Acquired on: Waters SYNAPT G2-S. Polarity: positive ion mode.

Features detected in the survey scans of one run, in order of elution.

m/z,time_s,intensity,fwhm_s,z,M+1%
571.317,702,6.6e2,16,3,109
760.211,702,6.3e2,31,-,-
168.112,702,6.1e2,252,-,-
564.336,702,6.1e2,24,-,-
565.990,702,5.3e2,28,-,-
584.339,702,5.1e2,28,-,-
779.138,702,5.1e2,40,1,80
598.833,702,5.0e2,76,-,-
147.091,702,4.9e2,100,-,-
577.361,702,4.8e2,31,3,79
595.337,702,4.2e2,16,3,107
485.296,702,4.1e2,28,-,-
580.665,702,4.1e2,16,3,123
360.360,702,3.5e2,95,-,-
172.111,702,3.4e2,72,-,-
259.116,702,3.3e2,64,-,-
592.037,702,3.1e2,21,3,112
241.175,702,2.6e2,23,-,-
569.998,702,2.6e2,24,-,-
172.152,702,2.5e2,127,-,-
549.668,707,8.0e2,20,-,-
139.097,707,7.2e2,136,-,-
556.642,707,5.7e2,23,3,61
551.315,707,4.9e2,36,3,87
830.914,707,4.5e2,20,-,-
550.000,707,3.6e2,28,-,-
165.137,707,3.6e2,67,-,-
586.328,707,3.5e2,33,-,-
540.645,707,3.4e2,20,-,-
285.204,707,3.4e2,44,-,-
166.121,707,3.3e2,72,-,-
325.270,707,2.9e2,23,-,-
184.111,707,2.6e2,69,-,-
844.770,707,2.5e2,63,-,-
258.136,707,2.3e2,59,-,-
286.309,707,2.3e2,24,-,-
201.072,710,1.2e3,252,-,-
758.216,710,7.6e2,33,-,-
800.408,710,6.5e2,16,-,-
149.081,710,4.8e2,252,-,-
150.976,710,4.6e2,196,-,-
179.117,710,4.6e2,52,-,-
749.436,710,4.6e2,20,-,-
702.937,710,4.2e2,28,-,-
536.973,710,4.0e2,16,-,-
746.961,710,3.3e2,28,-,-
691.391,710,3.3e2,15,-,-
757.430,710,3.0e2,20,-,-
260.895,710,2.8e2,56,-,-
520.816,710,2.8e2,76,-,-
844.938,710,2.4e2,20,-,-
786.385,710,2.2e2,31,-,-
448.884,710,2.1e2,33,-,-
727.425,714,6.1e2,24,2,70
808.398,714,4.7e2,16,-,-
154.099,714,3.6e2,44,-,-
166.133,714,3.3e2,116,-,-
661.888,714,3.0e2,23,-,-
136.048,714,2.9e2,105,-,-
329.156,714,2.5e2,33,-,-
215.088,718,8.1e2,252,-,-
255.118,718,5.5e2,136,-,-
705.914,718,5.4e2,20,-,-
680.920,718,4.2e2,24,-,-
683.901,718,4.0e2,16,-,-
614.882,718,3.8e2,20,-,-
776.791,718,3.7e2,43,-,-
705.416,718,3.7e2,28,-,-
735.413,718,3.5e2,20,-,-
595.346,718,3.4e2,33,-,-
293.170,718,3.4e2,63,-,-
152.106,718,3.3e2,107,-,-
302.076,718,3.1e2,92,-,-
750.779,718,3.0e2,123,-,-
138.066,718,2.6e2,59,-,-
219.123,718,1.8e2,23,-,-
122.096,722,1.6e3,235,-,-
467.199,722,1.3e3,24,-,-
230.140,722,9.4e2,59,-,-
174.081,722,7.2e2,99,-,-
187.093,722,5.9e2,87,-,-
201.110,722,5.8e2,76,-,-
399.174,722,4.9e2,20,-,-
659.413,722,4.7e2,23,-,-
227.124,722,4.3e2,48,-,-
636.895,722,3.8e2,16,-,-
488.871,722,3.6e2,20,-,-
438.856,722,3.0e2,48,-,-
656.787,722,3.0e2,35,-,-
164.081,722,3.0e2,112,-,-
257.098,722,2.9e2,40,-,-
245.113,722,2.2e2,36,-,-
126.111,722,2.1e2,33,-,-
273.129,722,2.0e2,39,-,-
111.091,726,9.8e2,212,-,-
175.131,726,8.0e2,28,-,-
148.111,726,4.8e2,84,-,-
588.803,726,2.6e2,31,-,-
221.075,726,2.3e2,72,-,-
284.329,726,2.2e2,48,-,-
